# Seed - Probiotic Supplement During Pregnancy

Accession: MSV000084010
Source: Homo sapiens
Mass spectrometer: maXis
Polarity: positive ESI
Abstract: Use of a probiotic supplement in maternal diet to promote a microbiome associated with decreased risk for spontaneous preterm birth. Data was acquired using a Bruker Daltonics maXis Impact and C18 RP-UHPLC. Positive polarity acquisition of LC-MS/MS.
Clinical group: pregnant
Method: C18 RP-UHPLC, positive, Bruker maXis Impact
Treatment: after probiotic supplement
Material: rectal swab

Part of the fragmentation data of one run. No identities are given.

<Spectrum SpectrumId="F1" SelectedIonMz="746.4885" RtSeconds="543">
<mz_array>124.081 337.110 698.475 698.978 699.485 710.475 743.534 744.479 746.488</mz_array>
<intensity_array>79 102 277 179 76 81 98 111 10000</intensity_array>
</Spectrum>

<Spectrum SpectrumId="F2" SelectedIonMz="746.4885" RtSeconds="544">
<mz_array>133.086 183.097 365.151 691.122 698.474 698.977 699.469 702.581 743.503 743.994 744.494 746.487</mz_array>
<intensity_array>108 63 64 78 213 180 103 102 180 66 125 10000</intensity_array>
</Spectrum>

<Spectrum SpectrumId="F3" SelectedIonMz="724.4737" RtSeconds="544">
<mz_array>121.065 124.080 131.071 133.089 155.096 157.123 284.814 493.271 593.341 621.328 622.323 637.432 706.152 721.495 722.504 724.473</mz_array>
<intensity_array>89 90 90 141 93 76 89 100 100 189 91 74 86 95 92 10000</intensity_array>
</Spectrum>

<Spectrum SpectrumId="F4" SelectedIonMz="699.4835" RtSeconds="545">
<mz_array>115.075 409.270 438.293 496.340 696.477 697.467 697.962 699.483</mz_array>
<intensity_array>66 106 69 94 75 141 73 10000</intensity_array>
</Spectrum>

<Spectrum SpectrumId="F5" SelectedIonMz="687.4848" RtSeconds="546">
<mz_array>97.065 115.075 117.091 156.095 173.120 175.134 311.186 329.195 387.239 389.255 445.281 447.297 503.327 505.341 561.369 619.409 621.426 679.466 684.461 684.963 685.465 685.962</mz_array>
<intensity_array>1132 10000 1740 1346 1282 1617 1196 1570 4626 1528 3196 1078 1630 1140 1091 1764 1095 1301 7544 8145 3103 1192</intensity_array>
</Spectrum>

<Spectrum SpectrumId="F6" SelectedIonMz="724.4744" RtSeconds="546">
<mz_array>89.062 117.090 133.084 275.139 331.182 337.106 365.142 445.284 471.257 593.340 621.329 622.352 721.480 721.546 722.126 722.453 724.474</mz_array>
<intensity_array>61 134 66 58 77 74 64 67 57 247 158 63 143 82 70 114 10000</intensity_array>
</Spectrum>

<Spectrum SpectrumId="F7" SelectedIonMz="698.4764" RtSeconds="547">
<mz_array>115.074 117.090 244.167 349.190 351.231 380.249 401.231 409.271 457.358 467.311 496.335 525.340 621.427 641.419 695.461 698.476</mz_array>
<intensity_array>56 83 51 69 61 111 66 99 51 116 141 52 57 53 106 10000</intensity_array>
</Spectrum>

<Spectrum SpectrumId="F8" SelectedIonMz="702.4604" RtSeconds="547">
<mz_array>365.140 698.470 698.979 699.482 699.985 700.490 702.460</mz_array>
<intensity_array>238 443 5435 5986 3044 1287 10000</intensity_array>
</Spectrum>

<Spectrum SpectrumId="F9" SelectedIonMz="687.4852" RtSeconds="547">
<mz_array>115.074 117.089 311.185 387.239 445.282 503.327 661.457 661.963 684.459 684.962 685.464 685.965 687.481</mz_array>
<intensity_array>1282 316 351 550 770 500 859 494 10000 7603 4055 1278 479</intensity_array>
</Spectrum>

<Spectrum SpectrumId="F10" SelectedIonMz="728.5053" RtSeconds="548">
<mz_array>702.461 724.479 724.975 725.478 725.838 725.980 726.166 726.492 728.505</mz_array>
<intensity_array>91 91 1298 1064 73 448 173 139 10000</intensity_array>
</Spectrum>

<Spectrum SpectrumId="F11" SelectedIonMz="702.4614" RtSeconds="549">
<mz_array>115.076 117.090 157.124 175.136 337.116 365.135 409.260 438.283 661.451 698.492 698.977 699.483 699.986 700.489 702.460</mz_array>
<intensity_array>118 348 183 135 144 393 88 88 104 126 1560 2864 1805 798 10000</intensity_array>
</Spectrum>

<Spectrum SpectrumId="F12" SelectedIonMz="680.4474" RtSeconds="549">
<mz_array>85.099 117.090 133.085 170.094 175.098 243.129 337.107 338.110 365.137 366.143 449.229 603.923 617.875 632.428 632.921 661.455 661.962 677.459 677.950 678.456 678.773 680.446</mz_array>
<intensity_array>68 82 93 72 79 76 1104 271 2266 678 73 87 100 72 79 410 325 380 130 225 91 10000</intensity_array>
</Spectrum>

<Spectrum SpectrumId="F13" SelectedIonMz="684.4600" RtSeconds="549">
<mz_array>115.074 295.011 445.279 658.440 661.459 661.961 662.460 662.967 680.442 680.948 681.449 681.950 682.452 684.460</mz_array>
<intensity_array>85 86 90 104 531 385 200 104 113 2678 2130 846 215 10000</intensity_array>
</Spectrum>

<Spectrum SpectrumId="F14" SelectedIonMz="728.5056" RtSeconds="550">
<mz_array>724.977 725.481 725.838 725.974 728.505</mz_array>
<intensity_array>238 184 60 55 10000</intensity_array>
</Spectrum>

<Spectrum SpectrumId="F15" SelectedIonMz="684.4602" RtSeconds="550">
<mz_array>658.428 661.455 661.964 662.472 680.450 680.948 681.451 681.952 682.453 682.954 684.459</mz_array>
<intensity_array>81 471 399 142 119 2678 2144 685 186 88 10000</intensity_array>
</Spectrum>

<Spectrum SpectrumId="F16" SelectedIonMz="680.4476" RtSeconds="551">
<mz_array>87.044 337.108 338.112 365.089 365.138 366.141 367.145 632.426 661.460 661.956 677.459 677.752 677.916 678.482 678.787 680.448</mz_array>
<intensity_array>114 1558 355 117 3291 659 109 128 468 267 378 146 100 129 118 10000</intensity_array>
</Spectrum>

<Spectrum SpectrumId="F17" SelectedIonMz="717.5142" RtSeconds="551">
<mz_array>115.075 117.091 157.103 157.122 175.133 186.125 233.176 313.201 331.212 389.254 390.257 429.285 447.298 448.301 505.340 506.340 563.382 564.389 621.424 622.432 679.466 680.470</mz_array>
<intensity_array>1610 8384 3621 2261 6401 2537 2849 2891 4148 10000 2004 1615 9678 2069 7969 2205 7002 2142 5239 2034 4822 2188</intensity_array>
</Spectrum>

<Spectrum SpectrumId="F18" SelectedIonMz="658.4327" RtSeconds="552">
<mz_array>89.061 115.073 149.059 233.080 337.108 375.198 471.254 655.438 655.489 655.936 656.443 658.433</mz_array>
<intensity_array>86 109 107 90 92 91 110 219 226 187 149 10000</intensity_array>
</Spectrum>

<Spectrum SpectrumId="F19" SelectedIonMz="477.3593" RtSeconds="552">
<mz_array>337.105 477.358</mz_array>
<intensity_array>680 10000</intensity_array>
</Spectrum>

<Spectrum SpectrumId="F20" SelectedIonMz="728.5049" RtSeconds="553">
<mz_array>337.107 725.508 725.837 726.168 728.505</mz_array>
<intensity_array>230 56 65 57 10000</intensity_array>
</Spectrum>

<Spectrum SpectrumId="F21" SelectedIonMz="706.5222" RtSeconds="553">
<mz_array>87.043 99.080 101.096 108.086 115.075 117.091 137.105 157.123 159.138 166.129 175.134 233.174 291.219 365.140 366.143 367.273 505.280 577.272 651.343 702.961 703.471 704.492</mz_array>
<intensity_array>5188 3064 1324 8367 5297 8578 2877 3771 1004 1090 10000 3289 1095 6230 1133 1334 985 1730 4301 2127 1988 970</intensity_array>
</Spectrum>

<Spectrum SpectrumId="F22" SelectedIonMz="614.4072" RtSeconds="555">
<mz_array>211.100 271.159 611.352 611.415 611.450 612.351 612.437 614.405</mz_array>
<intensity_array>127 135 301 153 212 136 126 10000</intensity_array>
</Spectrum>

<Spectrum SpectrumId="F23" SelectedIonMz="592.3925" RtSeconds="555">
<mz_array>333.166 337.108 589.416 590.409 592.392</mz_array>
<intensity_array>172 162 1087 298 10000</intensity_array>
</Spectrum>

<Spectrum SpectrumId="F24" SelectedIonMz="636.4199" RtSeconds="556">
<mz_array>184.889 251.135 325.194 333.204 337.111 633.439 634.167 634.446 634.485 636.420</mz_array>
<intensity_array>464 298 439 334 320 1582 464 475 417 10000</intensity_array>
</Spectrum>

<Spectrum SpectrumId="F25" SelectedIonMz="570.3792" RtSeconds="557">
<mz_array>261.112 287.144 337.102 567.392 570.381</mz_array>
<intensity_array>248 321 290 392 10000</intensity_array>
</Spectrum>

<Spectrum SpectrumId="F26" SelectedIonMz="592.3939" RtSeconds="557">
<mz_array>284.814 333.175 337.107 589.417 590.422 592.393</mz_array>
<intensity_array>381 334 284 1627 605 10000</intensity_array>
</Spectrum>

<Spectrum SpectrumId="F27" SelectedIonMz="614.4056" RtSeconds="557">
<mz_array>297.031 611.347 611.438 611.478 614.406</mz_array>
<intensity_array>480 1060 407 521 10000</intensity_array>
</Spectrum>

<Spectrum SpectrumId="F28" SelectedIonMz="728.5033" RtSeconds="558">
<mz_array>337.108 725.414 725.504 725.837 726.172 726.496 726.841 726.993 728.504</mz_array>
<intensity_array>183 118 575 725 600 556 65 286 10000</intensity_array>
</Spectrum>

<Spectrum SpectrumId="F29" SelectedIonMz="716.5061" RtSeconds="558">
<mz_array>97.064 115.075 117.091 173.119 311.184 387.239 389.256 445.281 447.297 503.324 561.371 563.384 679.465 690.486 690.983 713.481 713.982 714.484 714.987</mz_array>
<intensity_array>383 1709 654 311 309 845 513 893 567 663 416 421 381 322 343 10000 7871 4199 1116</intensity_array>
</Spectrum>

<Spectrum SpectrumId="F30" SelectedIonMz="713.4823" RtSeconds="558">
<mz_array>97.062 115.075 117.092 157.123 311.185 313.200 329.195 369.223 387.237 445.282 446.281 447.293 503.324 505.333 561.368 679.471 690.479 690.979 709.968 710.460 711.517 713.482</mz_array>
<intensity_array>157 875 252 192 341 166 247 183 614 417 203 205 182 170 347 155 448 339 428 306 167 10000</intensity_array>
</Spectrum>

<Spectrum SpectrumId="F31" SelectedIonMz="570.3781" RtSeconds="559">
<mz_array>337.107 395.373 567.417 570.380</mz_array>
<intensity_array>395 345 367 10000</intensity_array>
</Spectrum>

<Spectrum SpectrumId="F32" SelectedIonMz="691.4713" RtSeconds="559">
<mz_array>79.058 87.045 108.087 115.074 117.091 175.132 233.171 337.109 687.955 688.460 688.938 689.458 691.469</mz_array>
<intensity_array>390 1353 643 484 620 526 394 530 1075 1699 690 1910 10000</intensity_array>
</Spectrum>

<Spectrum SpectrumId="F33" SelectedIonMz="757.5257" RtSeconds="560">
<mz_array>337.104 753.994 754.492 755.570 757.526</mz_array>
<intensity_array>71 113 81 90 10000</intensity_array>
</Spectrum>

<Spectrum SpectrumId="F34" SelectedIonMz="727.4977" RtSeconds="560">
<mz_array>115.076 337.106 568.495 724.405 724.472 724.830 725.173 725.411 725.503 725.836 727.496</mz_array>
<intensity_array>211 309 119 651 244 253 152 289 2610 3579 10000</intensity_array>
</Spectrum>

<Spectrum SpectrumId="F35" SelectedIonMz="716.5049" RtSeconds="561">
<mz_array>690.479 690.979 713.480 713.983 714.485 714.985</mz_array>
<intensity_array>361 405 10000 8296 4243 1549</intensity_array>
</Spectrum>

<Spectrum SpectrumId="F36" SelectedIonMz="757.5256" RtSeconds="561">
<mz_array>756.514 757.023 757.526</mz_array>
<intensity_array>144 98 10000</intensity_array>
</Spectrum>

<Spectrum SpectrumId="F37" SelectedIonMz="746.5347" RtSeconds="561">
<mz_array>81.031 115.075 117.091 157.103 157.123 175.132 186.124 233.174 313.200 331.211 371.242 389.253 447.295 448.300 505.339 506.344 563.381 564.382 621.425 679.470 737.512 738.514</mz_array>
<intensity_array>2238 1886 10000 3857 1841 7173 3032 3267 2700 4849 1821 7734 9956 2327 7026 1790 6929 1836 5024 5229 4070 1794</intensity_array>
</Spectrum>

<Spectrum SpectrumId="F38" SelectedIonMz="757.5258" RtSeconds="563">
<mz_array>756.517 757.018 757.526 757.879</mz_array>
<intensity_array>246 224 10000 57</intensity_array>
</Spectrum>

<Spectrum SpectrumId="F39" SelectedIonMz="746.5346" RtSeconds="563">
<mz_array>115.075 117.090 157.103 157.119 175.133 186.124 233.176 313.200 331.212 371.243 389.253 447.299 448.298 503.324 505.339 506.341 563.382 564.385 621.425 679.466 680.470 737.509</mz_array>
<intensity_array>2435 9502 4480 2213 7134 3425 4465 2861 3269 2310 10000 9292 2408 2086 9141 2566 6489 2058 6587 5571 2159 4690</intensity_array>
</Spectrum>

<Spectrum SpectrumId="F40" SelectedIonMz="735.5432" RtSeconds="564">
<mz_array>87.043 97.065 99.080 101.095 108.085 115.075 117.090 118.093 137.107 157.122 159.066 159.137 166.128 175.133 233.176 234.177 291.218 309.232 349.256 367.270 425.313 732.485</mz_array>
<intensity_array>3511 949 2192 1100 6519 3242 10000 1150 3376 4663 587 881 1809 7505 4028 605 1458 767 623 1057 820 831</intensity_array>
</Spectrum>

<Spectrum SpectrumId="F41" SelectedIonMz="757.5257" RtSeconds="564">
<mz_array>756.518 757.020 757.525</mz_array>
<intensity_array>649 467 10000</intensity_array>
</Spectrum>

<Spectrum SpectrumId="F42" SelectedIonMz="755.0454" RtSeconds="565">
<mz_array>115.077 117.091 157.103 175.135 186.123 233.177 331.213 337.109 389.255 429.283 447.298 448.302 505.340 563.380 621.421 622.430 679.460 737.498 751.533 752.480 752.993 753.490</mz_array>
<intensity_array>2981 6060 4373 6274 7041 4785 3647 4707 8413 3391 10000 3157 7764 8315 3411 3745 3804 6489 4019 7627 9844 8198</intensity_array>
</Spectrum>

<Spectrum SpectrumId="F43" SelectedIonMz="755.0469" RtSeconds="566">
<mz_array>115.074 117.092 157.101 175.134 186.125 331.214 365.134 387.239 389.255 447.294 448.300 505.336 563.382 621.430 737.513 738.513 750.173 751.510 752.506 752.992 753.471 753.523</mz_array>
<intensity_array>4807 8774 8003 7734 5259 3401 4219 4126 10000 9707 4944 6982 7778 8052 4761 3945 4241 3447 6714 6147 4944 4761</intensity_array>
</Spectrum>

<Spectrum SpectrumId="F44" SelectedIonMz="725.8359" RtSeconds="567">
<mz_array>117.093 157.121 193.115 337.107 342.775 380.248 706.488 721.989 722.485 722.528 723.453 723.513 725.839</mz_array>
<intensity_array>271 180 185 559 203 180 180 340 502 650 497 508 10000</intensity_array>
</Spectrum>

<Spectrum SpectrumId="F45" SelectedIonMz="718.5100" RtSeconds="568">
<mz_array>99.082 108.083 115.073 117.091 175.134 233.171 337.109 380.249 389.256 409.270 409.776 438.290 438.792 467.308 467.813 496.327 496.833 505.339 525.352 525.867 554.387 554.877</mz_array>
<intensity_array>4387 4167 3235 4927 2966 3628 2720 6470 2598 9438 2622 6030 4607 10000 2695 6079 5835 4094 6963 2646 3799 2476</intensity_array>
</Spectrum>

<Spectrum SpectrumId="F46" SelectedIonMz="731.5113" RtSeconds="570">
<mz_array>87.043 99.079 108.085 115.075 117.092 157.121 175.132 261.168 319.211 337.107 341.192 359.201 417.254 447.294 475.296 533.344 591.368 649.417 728.513 729.003 729.509 730.007</mz_array>
<intensity_array>10000 3098 4236 5596 7568 2986 3291 2515 2681 2222 2347 2347 3264 2695 3472 2278 2681 1862 3098 4360 4443 2333</intensity_array>
</Spectrum>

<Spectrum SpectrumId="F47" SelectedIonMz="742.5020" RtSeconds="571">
<mz_array>115.075 117.090 369.234 387.234 389.256 445.283 447.299 503.325 505.343 561.369 619.406 621.417 677.451 679.468 719.496 720.002 720.504 725.839 739.484 739.577 740.579 742.503</mz_array>
<intensity_array>362 97 69 144 118 272 146 99 88 100 97 98 107 87 439 286 136 70 73 77 67 10000</intensity_array>
</Spectrum>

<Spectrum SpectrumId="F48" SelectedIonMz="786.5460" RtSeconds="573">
<mz_array>784.210 786.547</mz_array>
<intensity_array>58 10000</intensity_array>
</Spectrum>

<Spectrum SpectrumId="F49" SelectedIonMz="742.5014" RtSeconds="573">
<mz_array>387.234 679.463 690.480 719.499 720.001 720.503 737.506 740.487 742.502</mz_array>
<intensity_array>58 55 113 351 282 171 61 82 10000</intensity_array>
</Spectrum>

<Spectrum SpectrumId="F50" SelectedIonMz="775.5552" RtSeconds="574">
<mz_array>115.075 117.090 157.103 157.121 175.133 186.124 233.176 313.202 331.212 371.243 389.253 447.296 448.299 505.339 506.341 563.381 564.382 621.423 622.424 679.466 737.510 738.511</mz_array>
<intensity_array>2003 9243 4028 2771 6440 2783 3604 3120 3484 2227 10000 9980 2651 9600 2346 5049 2133 5249 2443 5303 4912 2068</intensity_array>
</Spectrum>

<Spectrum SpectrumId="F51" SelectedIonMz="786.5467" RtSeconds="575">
<mz_array>785.539 786.040 786.547</mz_array>
<intensity_array>385 294 10000</intensity_array>
</Spectrum>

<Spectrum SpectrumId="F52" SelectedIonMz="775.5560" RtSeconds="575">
<mz_array>99.080 115.075 117.090 157.103 157.121 175.133 186.123 233.175 313.201 331.211 389.254 390.255 447.296 448.300 505.339 506.341 563.381 564.385 621.424 679.466 680.470 737.508</mz_array>
<intensity_array>2190 2703 7734 3113 2756 7197 3716 4609 3579 3835 9717 1951 10000 2405 9800 2124 6982 2111 5850 5083 2366 4119</intensity_array>
</Spectrum>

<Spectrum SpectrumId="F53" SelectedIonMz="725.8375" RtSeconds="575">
<mz_array>337.107 389.260 525.359 721.520 722.498 723.483 723.537 725.837</mz_array>
<intensity_array>134 92 107 81 89 138 107 10000</intensity_array>
</Spectrum>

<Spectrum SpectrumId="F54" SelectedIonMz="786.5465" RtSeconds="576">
<mz_array>785.539 786.039 786.547</mz_array>
<intensity_array>646 513 10000</intensity_array>
</Spectrum>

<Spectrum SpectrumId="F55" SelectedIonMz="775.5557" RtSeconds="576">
<mz_array>115.075 117.091 157.104 157.121 175.133 186.124 233.175 313.200 331.210 389.254 447.296 448.300 503.324 505.338 506.345 563.382 564.384 621.424 622.428 679.465 680.468 737.509</mz_array>
<intensity_array>2808 7036 3491 2578 6089 3105 3296 2791 3149 9448 10000 3052 1886 7339 2286 7031 2089 6992 2222 5083 1925 4290</intensity_array>
</Spectrum>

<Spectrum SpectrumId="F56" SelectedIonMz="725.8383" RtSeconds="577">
<mz_array>117.089 157.124 337.104 338.109 423.372 438.292 719.510 723.507 725.836</mz_array>
<intensity_array>107 75 238 77 80 79 100 79 10000</intensity_array>
</Spectrum>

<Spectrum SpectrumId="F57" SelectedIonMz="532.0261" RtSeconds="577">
<mz_array>158.965 174.072 191.021 233.115 247.048 249.058 251.059 261.147 275.162 276.164 305.094 318.793 336.802 363.791 379.792 389.257 408.796 426.799 447.302 453.790 481.240 532.025</mz_array>
<intensity_array>319 821 491 502 894 520 454 447 733 337 396 953 414 469 319 473 762 410 685 421 495 10000</intensity_array>
</Spectrum>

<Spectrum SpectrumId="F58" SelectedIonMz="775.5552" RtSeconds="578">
<mz_array>99.080 115.074 117.091 157.103 157.121 175.133 186.124 233.176 313.201 331.210 371.243 389.253 445.280 447.296 448.299 505.338 506.341 563.379 564.385 621.423 679.467 737.510</mz_array>
<intensity_array>2241 3848 9331 3286 2954 5874 3401 2786 3271 3481 2257 8638 2311 10000 2583 9263 2368 7217 2394 6514 6221 4517</intensity_array>
</Spectrum>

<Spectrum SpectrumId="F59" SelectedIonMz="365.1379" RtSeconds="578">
<mz_array>80.947 184.889 284.296 285.305 365.139</mz_array>
<intensity_array>532 414 1525 450 10000</intensity_array>
</Spectrum>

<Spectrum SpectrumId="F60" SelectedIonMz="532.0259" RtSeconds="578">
<mz_array>174.073 175.065 176.069 184.889 191.024 203.091 247.047 249.063 261.136 275.164 276.170 307.113 316.798 318.793 365.146 408.787 423.186 447.293 453.789 471.801 505.343 532.027</mz_array>
<intensity_array>560 513 424 433 513 404 1025 933 455 1404 535 665 350 576 608 395 646 465 417 353 414 10000</intensity_array>
</Spectrum>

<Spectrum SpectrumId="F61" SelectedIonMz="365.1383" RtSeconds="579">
<mz_array>243.101 284.297 365.138</mz_array>
<intensity_array>530 1338 10000</intensity_array>
</Spectrum>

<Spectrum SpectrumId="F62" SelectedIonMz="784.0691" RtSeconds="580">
<mz_array>117.091 157.103 175.134 185.119 186.124 233.177 389.255 445.281 447.293 505.344 563.383 621.432 679.469 725.500 725.837 726.171 737.496</mz_array>
<intensity_array>6441 5214 2556 2747 2590 3420 6561 4541 10000 7702 5699 3351 6424 3557 5249 3973 3143</intensity_array>
</Spectrum>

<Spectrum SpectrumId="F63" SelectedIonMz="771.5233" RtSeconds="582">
<mz_array>115.075 117.091 157.105 157.122 175.133 311.185 387.238 389.253 445.279 447.294 503.323 505.338 561.368 563.381 619.408 621.421 622.426 679.467 737.511 748.519 749.019 771.523</mz_array>
<intensity_array>479 393 130 142 174 144 146 258 217 321 184 354 233 322 198 271 117 295 159 217 175 10000</intensity_array>
</Spectrum>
